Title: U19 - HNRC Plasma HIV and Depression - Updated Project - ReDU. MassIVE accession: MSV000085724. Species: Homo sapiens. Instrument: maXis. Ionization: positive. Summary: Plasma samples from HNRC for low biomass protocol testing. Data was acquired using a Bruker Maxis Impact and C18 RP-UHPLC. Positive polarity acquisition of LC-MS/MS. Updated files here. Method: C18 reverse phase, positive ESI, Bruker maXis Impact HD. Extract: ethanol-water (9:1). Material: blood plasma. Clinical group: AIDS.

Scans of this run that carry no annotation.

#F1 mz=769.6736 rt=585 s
M/Z | 164.9847 | 179.0010 | 179.9974 | 180.9753 | 194.9951 | 197.0119 | 198.9940 | 210.9924 | 213.0072 | 214.9836 | 215.0194 | 229.0039 | 230.9983 | 232.9981 | 247.0092 | 267.0910 | 268.0994 | 281.1099 | 284.8167 | 360.3214 | 435.2786 | 449.2894 | 450.3012 | 769.6738
intensity | 0.07 | 0.18 | 0.06 | 0.10 | 0.14 | 0.13 | 0.08 | 0.09 | 0.22 | 0.06 | 0.06 | 0.17 | 0.06 | 0.15 | 0.09 | 0.05 | 0.05 | 0.05 | 0.08 | 0.05 | 0.09 | 0.10 | 0.04 | 1.00

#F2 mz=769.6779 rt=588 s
M/Z | 179.0028 | 180.9800 | 181.9834 | 194.9978 | 197.0139 | 198.9926 | 210.9925 | 213.0073 | 214.0062 | 214.9844 | 229.0030 | 231.0001 | 233.0009 | 247.0122 | 263.0981 | 267.0916 | 281.1068 | 284.8219 | 297.0971 | 435.2666 | 469.2961 | 769.6756
intensity | 0.14 | 0.10 | 0.06 | 0.21 | 0.20 | 0.12 | 0.12 | 0.22 | 0.05 | 0.13 | 0.36 | 0.07 | 0.12 | 0.08 | 0.07 | 0.06 | 0.09 | 0.05 | 0.06 | 0.06 | 0.05 | 1.00

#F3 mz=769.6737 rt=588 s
M/Z | 164.9845 | 179.0008 | 180.9931 | 182.9957 | 194.9961 | 197.0130 | 198.0133 | 198.9956 | 210.9927 | 213.0069 | 214.0123 | 214.9884 | 216.9830 | 229.0012 | 229.9996 | 231.0144 | 247.0134 | 249.0851 | 267.0909 | 281.1088 | 283.0869 | 284.8123 | 295.1122 | 297.1021 | 342.7802 | 435.2793 | 436.2749 | 451.2910 | 769.6755
intensity | 0.17 | 0.21 | 0.06 | 0.04 | 0.21 | 0.22 | 0.05 | 0.10 | 0.13 | 0.25 | 0.08 | 0.15 | 0.05 | 0.40 | 0.07 | 0.05 | 0.11 | 0.04 | 0.08 | 0.09 | 0.06 | 0.05 | 0.04 | 0.03 | 0.04 | 0.08 | 0.03 | 0.04 | 1.00

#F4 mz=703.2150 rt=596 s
M/Z | 73.0472 | 149.0443 | 167.0561 | 223.0645 | 224.0640 | 225.0454 | 267.0014 | 281.0496 | 282.0508 | 285.0094 | 286.0129 | 287.0096 | 297.0840 | 299.0628 | 300.0643 | 301.0603 | 341.0176 | 342.0173 | 343.0124 | 355.0702 | 356.0703 | 357.0681 | 358.0732 | 359.0313 | 360.0337 | 361.0295 | 362.0276 | 371.1017 | 372.1010 | 373.0972 | 429.0884 | 430.0901 | 431.0860 | 432.0869 | 445.1193 | 446.1205
intensity | 0.07 | 0.04 | 0.08 | 0.32 | 0.05 | 0.14 | 0.08 | 0.10 | 0.03 | 0.24 | 0.04 | 0.05 | 0.15 | 0.38 | 0.07 | 0.07 | 0.12 | 0.03 | 0.04 | 1.00 | 0.30 | 0.15 | 0.06 | 0.35 | 0.10 | 0.09 | 0.03 | 0.28 | 0.11 | 0.06 | 0.17 | 0.11 | 0.09 | 0.03 | 0.07 | 0.04

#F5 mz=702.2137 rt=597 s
M/Z | 73.0464 | 149.0455 | 167.0569 | 223.0645 | 224.0642 | 225.0460 | 226.0437 | 239.0925 | 266.9986 | 281.0505 | 283.0466 | 285.0109 | 286.0121 | 287.0134 | 297.0839 | 299.0630 | 300.0619 | 301.0626 | 303.0238 | 341.0188 | 342.0209 | 343.0139 | 355.0708 | 356.0714 | 357.0681 | 358.0684 | 359.0302 | 360.0316 | 361.0268 | 371.1011 | 372.0993 | 373.0922 | 429.0889 | 430.0920 | 431.0897 | 445.1210
intensity | 0.06 | 0.10 | 0.06 | 0.41 | 0.10 | 0.14 | 0.03 | 0.03 | 0.09 | 0.11 | 0.03 | 0.28 | 0.07 | 0.04 | 0.08 | 0.45 | 0.12 | 0.06 | 0.04 | 0.15 | 0.05 | 0.03 | 1.00 | 0.31 | 0.24 | 0.06 | 0.45 | 0.11 | 0.10 | 0.34 | 0.11 | 0.08 | 0.20 | 0.11 | 0.06 | 0.09

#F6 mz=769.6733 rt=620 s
M/Z | 164.9867 | 179.0011 | 180.0046 | 180.9810 | 194.9967 | 195.9968 | 196.9767 | 197.0143 | 198.9962 | 210.9933 | 213.0068 | 214.0076 | 214.9885 | 215.9819 | 223.0294 | 229.0021 | 230.0000 | 231.0084 | 232.9984 | 247.0118 | 249.0878 | 250.0179 | 263.0949 | 264.8518 | 267.0918 | 281.1052 | 283.0891 | 284.0903 | 297.0981 | 435.2777 | 436.2765 | 437.2812 | 449.2941 | 450.2955 | 517.3941 | 769.6750
intensity | 0.06 | 0.17 | 0.04 | 0.08 | 0.16 | 0.04 | 0.05 | 0.24 | 0.10 | 0.13 | 0.24 | 0.05 | 0.10 | 0.02 | 0.03 | 0.23 | 0.03 | 0.03 | 0.05 | 0.09 | 0.02 | 0.02 | 0.04 | 0.03 | 0.13 | 0.07 | 0.05 | 0.02 | 0.02 | 0.09 | 0.07 | 0.02 | 0.06 | 0.02 | 0.03 | 1.00

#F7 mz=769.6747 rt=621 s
M/Z | 142.9391 | 164.9223 | 164.9860 | 179.0020 | 180.0025 | 180.9824 | 184.8861 | 194.9973 | 196.9764 | 197.0115 | 198.0154 | 198.9958 | 199.9906 | 210.9906 | 213.0039 | 214.9902 | 216.9998 | 218.0022 | 223.0313 | 229.0038 | 230.0034 | 230.9782 | 231.0018 | 232.9993 | 247.0126 | 263.1012 | 267.0896 | 281.1051 | 283.0852 | 435.2809 | 436.2831 | 437.2823 | 449.3002 | 451.2857 | 517.3959 | 769.6743
intensity | 0.02 | 0.02 | 0.04 | 0.25 | 0.06 | 0.10 | 0.02 | 0.27 | 0.08 | 0.25 | 0.03 | 0.09 | 0.03 | 0.06 | 0.16 | 0.13 | 0.02 | 0.02 | 0.02 | 0.30 | 0.03 | 0.03 | 0.05 | 0.03 | 0.07 | 0.02 | 0.08 | 0.07 | 0.03 | 0.07 | 0.03 | 0.03 | 0.04 | 0.02 | 0.02 | 1.00

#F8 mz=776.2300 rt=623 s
M/Z | 73.0475 | 149.0472 | 167.0576 | 223.0649 | 224.0701 | 225.0494 | 226.0468 | 266.9987 | 281.0536 | 285.0109 | 286.0106 | 287.0047 | 297.0834 | 299.0631 | 300.0642 | 301.0608 | 341.0192 | 343.0088 | 355.0708 | 356.0699 | 357.0703 | 358.0739 | 359.0298 | 360.0310 | 361.0294 | 371.1014 | 372.1006 | 373.0915 | 374.0843 | 415.0381 | 416.0360 | 429.0898 | 430.0869 | 445.1166 | 772.6750 | 773.6776
intensity | 0.09 | 0.06 | 0.09 | 0.23 | 0.06 | 0.09 | 0.05 | 0.07 | 0.11 | 0.20 | 0.08 | 0.04 | 0.07 | 0.48 | 0.13 | 0.07 | 0.13 | 0.04 | 1.00 | 0.28 | 0.18 | 0.04 | 0.34 | 0.09 | 0.07 | 0.39 | 0.06 | 0.08 | 0.04 | 0.05 | 0.04 | 0.29 | 0.10 | 0.05 | 0.07 | 0.05

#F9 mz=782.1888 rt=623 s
M/Z | 149.0451 | 213.0047 | 223.0657 | 224.0636 | 225.0609 | 226.0389 | 281.0532 | 282.0512 | 284.8124 | 285.0132 | 286.0105 | 287.0099 | 288.0040 | 299.0632 | 300.0629 | 301.0595 | 341.0190 | 355.0717 | 356.0706 | 357.0696 | 358.0674 | 359.0331 | 359.0704 | 361.0250 | 362.0251 | 363.0209 | 371.1004 | 372.1011 | 373.1015 | 374.1009 | 375.0919 | 431.0907 | 432.0904 | 447.1172 | 780.0217 | 782.1870
intensity | 0.03 | 0.02 | 0.08 | 0.02 | 0.03 | 0.03 | 0.03 | 0.03 | 0.04 | 0.04 | 0.03 | 0.03 | 0.02 | 0.07 | 0.07 | 0.06 | 0.02 | 0.10 | 0.11 | 0.12 | 0.06 | 0.03 | 0.03 | 0.05 | 0.03 | 0.02 | 0.05 | 0.04 | 0.04 | 0.03 | 0.02 | 0.04 | 0.03 | 0.02 | 0.02 | 1.00

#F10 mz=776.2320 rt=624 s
M/Z | 73.0467 | 91.0573 | 149.0451 | 167.0564 | 223.0646 | 224.0650 | 225.0461 | 239.0968 | 267.0010 | 281.0520 | 282.0543 | 285.0116 | 286.0124 | 287.0075 | 297.0835 | 298.0837 | 299.0632 | 300.0641 | 301.0620 | 341.0188 | 342.0208 | 355.0709 | 356.0716 | 357.0678 | 359.0288 | 360.0309 | 361.0267 | 371.1025 | 372.1031 | 373.0971 | 415.0394 | 429.0905 | 430.0904 | 431.0864 | 445.1215 | 446.1205
intensity | 0.05 | 0.03 | 0.06 | 0.06 | 0.30 | 0.06 | 0.10 | 0.04 | 0.06 | 0.12 | 0.03 | 0.20 | 0.04 | 0.04 | 0.11 | 0.03 | 0.40 | 0.07 | 0.07 | 0.11 | 0.03 | 1.00 | 0.28 | 0.19 | 0.38 | 0.13 | 0.08 | 0.33 | 0.13 | 0.08 | 0.06 | 0.22 | 0.09 | 0.05 | 0.08 | 0.05

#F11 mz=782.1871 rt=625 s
M/Z | 73.0472 | 149.0455 | 223.0651 | 224.0654 | 225.0646 | 227.0428 | 282.0473 | 284.8158 | 285.0072 | 286.0083 | 287.0036 | 297.0829 | 299.0634 | 300.0665 | 301.0612 | 302.0586 | 343.0156 | 355.0731 | 356.0736 | 357.0703 | 358.0659 | 359.0257 | 359.0693 | 360.0327 | 361.0275 | 362.0321 | 371.0972 | 372.1021 | 373.1030 | 374.1015 | 429.0911 | 430.0874 | 431.0887 | 432.0910 | 446.1129 | 782.1880
intensity | 0.02 | 0.02 | 0.06 | 0.03 | 0.06 | 0.02 | 0.02 | 0.02 | 0.06 | 0.03 | 0.03 | 0.04 | 0.09 | 0.05 | 0.05 | 0.02 | 0.03 | 0.13 | 0.11 | 0.19 | 0.08 | 0.03 | 0.04 | 0.05 | 0.06 | 0.02 | 0.03 | 0.06 | 0.06 | 0.03 | 0.02 | 0.02 | 0.03 | 0.03 | 0.02 | 1.00

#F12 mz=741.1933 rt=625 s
M/Z | 73.0472 | 147.0650 | 148.0669 | 149.0458 | 164.9204 | 167.0561 | 207.0326 | 221.0852 | 222.0858 | 225.0444 | 239.0965 | 281.0509 | 282.0511 | 283.0501 | 285.0074 | 286.0080 | 299.0634 | 300.0600 | 301.0580 | 326.9668 | 341.0168 | 342.0203 | 344.9805 | 355.0724 | 356.0687 | 357.0707 | 359.0285 | 360.0318 | 361.0298 | 373.0827 | 415.0383 | 416.0359 | 417.0381 | 429.0862 | 431.0920 | 503.1036
intensity | 0.10 | 0.19 | 0.06 | 0.35 | 0.07 | 0.32 | 0.06 | 0.12 | 0.07 | 0.22 | 0.22 | 0.32 | 0.11 | 0.08 | 0.11 | 0.07 | 1.00 | 0.27 | 0.17 | 0.06 | 0.14 | 0.06 | 0.22 | 0.14 | 0.13 | 0.06 | 0.49 | 0.16 | 0.12 | 0.06 | 0.21 | 0.08 | 0.11 | 0.10 | 0.08 | 0.06

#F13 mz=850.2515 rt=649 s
M/Z | 73.0463 | 149.0446 | 167.0558 | 221.0853 | 223.0647 | 224.0647 | 225.0434 | 239.0968 | 266.9998 | 281.0515 | 282.0526 | 285.0098 | 286.0124 | 297.0849 | 299.0637 | 300.0632 | 301.0596 | 341.0191 | 355.0705 | 356.0712 | 357.0700 | 358.0695 | 359.0283 | 360.0285 | 361.0278 | 371.1020 | 372.1015 | 373.0926 | 374.0947 | 415.0357 | 429.0886 | 430.0909 | 431.0868 | 445.1204 | 446.1215 | 447.1176
intensity | 0.04 | 0.05 | 0.04 | 0.03 | 0.20 | 0.05 | 0.06 | 0.05 | 0.03 | 0.11 | 0.04 | 0.15 | 0.02 | 0.09 | 0.31 | 0.07 | 0.04 | 0.10 | 1.00 | 0.34 | 0.19 | 0.05 | 0.32 | 0.09 | 0.05 | 0.38 | 0.12 | 0.08 | 0.02 | 0.04 | 0.22 | 0.10 | 0.07 | 0.11 | 0.04 | 0.04

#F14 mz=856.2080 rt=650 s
M/Z | 73.0466 | 149.0452 | 223.0654 | 224.0681 | 225.0604 | 281.0505 | 285.0107 | 286.0090 | 287.0084 | 297.0831 | 299.0665 | 300.0670 | 301.0624 | 302.0642 | 341.0169 | 342.0215 | 355.0719 | 356.0712 | 357.0675 | 358.0690 | 359.0274 | 359.0665 | 360.0325 | 361.0276 | 362.0282 | 371.0996 | 372.1036 | 373.1000 | 374.1037 | 429.0876 | 430.0909 | 431.0893 | 432.0862 | 447.1200 | 448.1144 | 856.2074
intensity | 0.09 | 0.11 | 0.24 | 0.13 | 0.16 | 0.08 | 0.26 | 0.10 | 0.16 | 0.09 | 0.25 | 0.22 | 0.23 | 0.11 | 0.10 | 0.08 | 0.81 | 0.57 | 1.00 | 0.42 | 0.25 | 0.16 | 0.18 | 0.30 | 0.13 | 0.12 | 0.19 | 0.34 | 0.17 | 0.13 | 0.12 | 0.17 | 0.14 | 0.11 | 0.09 | 0.77

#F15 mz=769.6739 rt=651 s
M/Z | 164.9856 | 165.9842 | 179.0022 | 180.9796 | 181.9837 | 194.9960 | 196.9761 | 197.0123 | 198.9901 | 210.9933 | 211.9937 | 213.0065 | 214.0066 | 214.9875 | 215.9963 | 229.0016 | 230.0033 | 231.0038 | 232.9995 | 247.0116 | 248.0135 | 249.0821 | 251.1317 | 267.0934 | 281.1050 | 282.1049 | 283.0873 | 283.1140 | 297.1057 | 299.0629 | 355.0667 | 429.0925 | 435.2760 | 449.2970 | 450.2975 | 769.6733
intensity | 0.07 | 0.04 | 0.18 | 0.09 | 0.04 | 0.11 | 0.07 | 0.21 | 0.10 | 0.11 | 0.05 | 0.20 | 0.04 | 0.06 | 0.03 | 0.37 | 0.05 | 0.07 | 0.07 | 0.14 | 0.04 | 0.05 | 0.04 | 0.08 | 0.07 | 0.04 | 0.03 | 0.04 | 0.05 | 0.04 | 0.04 | 0.06 | 0.13 | 0.03 | 0.05 | 1.00

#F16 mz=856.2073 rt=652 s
M/Z | 73.0453 | 167.0559 | 223.0630 | 224.0635 | 225.0448 | 268.9959 | 281.0496 | 283.0503 | 285.0110 | 286.0105 | 287.0060 | 299.0620 | 300.0647 | 301.0622 | 341.0205 | 355.0703 | 356.0731 | 357.0695 | 358.0704 | 359.0302 | 359.0668 | 360.0317 | 361.0279 | 363.0259 | 371.1032 | 372.1010 | 373.0996 | 374.0969 | 429.0938 | 430.0894 | 431.0852 | 432.0904 | 446.1221 | 447.1225 | 449.1173 | 856.2089
intensity | 0.08 | 0.15 | 0.32 | 0.08 | 0.18 | 0.07 | 0.12 | 0.10 | 0.19 | 0.17 | 0.15 | 0.30 | 0.20 | 0.30 | 0.12 | 0.83 | 0.89 | 1.00 | 0.38 | 0.26 | 0.22 | 0.19 | 0.40 | 0.08 | 0.26 | 0.23 | 0.38 | 0.15 | 0.16 | 0.24 | 0.25 | 0.19 | 0.11 | 0.13 | 0.09 | 0.87

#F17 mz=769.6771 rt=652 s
M/Z | 164.9857 | 179.0023 | 180.8748 | 180.9807 | 181.0803 | 194.9960 | 196.9764 | 197.0123 | 198.0116 | 198.9933 | 199.9987 | 210.9918 | 213.0081 | 214.0069 | 214.9869 | 229.0040 | 230.0020 | 230.9921 | 231.0114 | 233.0015 | 247.0130 | 248.0074 | 249.0788 | 267.0919 | 281.1081 | 283.0934 | 307.1895 | 355.0795 | 435.2762 | 436.2838 | 449.2877 | 517.3910 | 766.2719 | 769.6741
intensity | 0.06 | 0.27 | 0.04 | 0.08 | 0.04 | 0.32 | 0.04 | 0.23 | 0.08 | 0.18 | 0.06 | 0.12 | 0.38 | 0.09 | 0.16 | 0.31 | 0.05 | 0.05 | 0.06 | 0.03 | 0.17 | 0.04 | 0.04 | 0.11 | 0.13 | 0.05 | 0.03 | 0.04 | 0.09 | 0.06 | 0.06 | 0.06 | 0.04 | 1.00

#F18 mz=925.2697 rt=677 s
M/Z | 73.0469 | 149.0448 | 167.0564 | 223.0642 | 224.0652 | 225.0457 | 239.0958 | 266.9983 | 281.0527 | 285.0111 | 286.0121 | 297.0829 | 299.0626 | 300.0630 | 301.0610 | 341.0191 | 342.0209 | 355.0711 | 356.0714 | 357.0692 | 358.0699 | 359.0292 | 360.0310 | 361.0292 | 371.1009 | 372.1021 | 373.0947 | 374.0960 | 415.0398 | 429.0891 | 430.0900 | 431.0864 | 445.1195 | 446.1191 | 447.1178 | 503.1079
intensity | 0.03 | 0.04 | 0.07 | 0.21 | 0.05 | 0.06 | 0.06 | 0.06 | 0.12 | 0.14 | 0.03 | 0.09 | 0.31 | 0.08 | 0.04 | 0.09 | 0.05 | 1.00 | 0.36 | 0.24 | 0.06 | 0.37 | 0.11 | 0.07 | 0.44 | 0.21 | 0.11 | 0.04 | 0.05 | 0.34 | 0.17 | 0.09 | 0.16 | 0.08 | 0.05 | 0.03

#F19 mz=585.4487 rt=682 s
M/Z | 115.9673 | 163.0745 | 211.0958 | 558.0161 | 582.2815 | 583.4545 | 585.4492
intensity | 0.06 | 0.06 | 0.10 | 0.16 | 0.07 | 0.06 | 1.00

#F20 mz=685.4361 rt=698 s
M/Z | 685.4362
intensity | 1.00

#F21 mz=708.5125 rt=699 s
M/Z | 177.0929 | 235.1180 | 239.0898 | 267.1183 | 291.1530 | 383.1360 | 439.2029 | 440.2072 | 495.2660 | 496.2690 | 497.2698 | 551.3307 | 552.3333 | 553.3367 | 607.3932 | 608.3938 | 609.3977 | 663.4528 | 664.4573 | 665.4549 | 687.4890 | 705.4528 | 705.5385 | 708.5023
intensity | 0.04 | 0.03 | 0.03 | 0.05 | 0.03 | 0.03 | 0.15 | 0.04 | 0.64 | 0.34 | 0.06 | 1.00 | 0.36 | 0.04 | 0.75 | 0.40 | 0.09 | 0.57 | 0.28 | 0.08 | 0.03 | 0.04 | 0.03 | 0.05

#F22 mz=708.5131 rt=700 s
M/Z | 123.0413 | 176.0691 | 195.1011 | 369.1861 | 439.2050 | 440.2076 | 441.2192 | 495.2660 | 496.2675 | 497.2783 | 551.3290 | 552.3354 | 553.3326 | 607.3892 | 608.3942 | 609.4046 | 663.4525 | 664.4549 | 665.4598 | 688.4706
intensity | 0.06 | 0.03 | 0.05 | 0.04 | 0.23 | 0.05 | 0.03 | 0.89 | 0.33 | 0.03 | 0.85 | 0.44 | 0.16 | 1.00 | 0.40 | 0.09 | 0.68 | 0.33 | 0.18 | 0.04

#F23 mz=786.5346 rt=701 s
M/Z | 105.0711 | 122.0978 | 124.0865 | 125.0677 | 125.0927 | 127.0890 | 439.1993 | 495.2695 | 496.2744 | 551.3289 | 552.3299 | 553.3486 | 607.3904 | 608.3964 | 663.4575 | 664.4517 | 665.4617 | 783.1834
intensity | 0.04 | 0.11 | 1.00 | 0.04 | 0.06 | 0.04 | 0.05 | 0.27 | 0.15 | 0.26 | 0.09 | 0.04 | 0.24 | 0.10 | 0.38 | 0.11 | 0.05 | 0.04

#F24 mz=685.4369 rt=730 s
M/Z | 205.0449 | 355.0697 | 359.0263 | 683.3724 | 683.6022 | 685.4374
intensity | 0.03 | 0.03 | 0.04 | 0.03 | 0.03 | 1.00

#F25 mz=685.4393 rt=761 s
M/Z | 90.9755 | 216.9227 | 226.9491 | 253.1412 | 683.6307 | 685.4348
intensity | 0.05 | 0.05 | 0.04 | 0.04 | 0.04 | 1.00

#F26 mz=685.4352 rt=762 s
M/Z | 211.0939 | 226.9518 | 683.3517 | 685.4368
intensity | 0.05 | 0.08 | 0.04 | 1.00

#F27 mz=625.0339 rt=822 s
M/Z | 393.9730 | 455.9873 | 475.9936 | 477.9892 | 540.0063 | 558.0176 | 622.0284 | 623.0318
intensity | 0.02 | 0.02 | 0.03 | 0.05 | 0.12 | 0.04 | 1.00 | 0.19

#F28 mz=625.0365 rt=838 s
M/Z | 393.9717 | 455.9877 | 475.9948 | 477.9897 | 540.0068 | 558.0164 | 622.0291 | 623.0324
intensity | 0.02 | 0.02 | 0.03 | 0.05 | 0.12 | 0.04 | 1.00 | 0.19

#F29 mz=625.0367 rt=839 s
M/Z | 393.9710 | 455.9879 | 475.9929 | 477.9887 | 540.0051 | 558.0162 | 622.0273 | 623.0302
intensity | 0.03 | 0.02 | 0.03 | 0.05 | 0.12 | 0.04 | 1.00 | 0.19
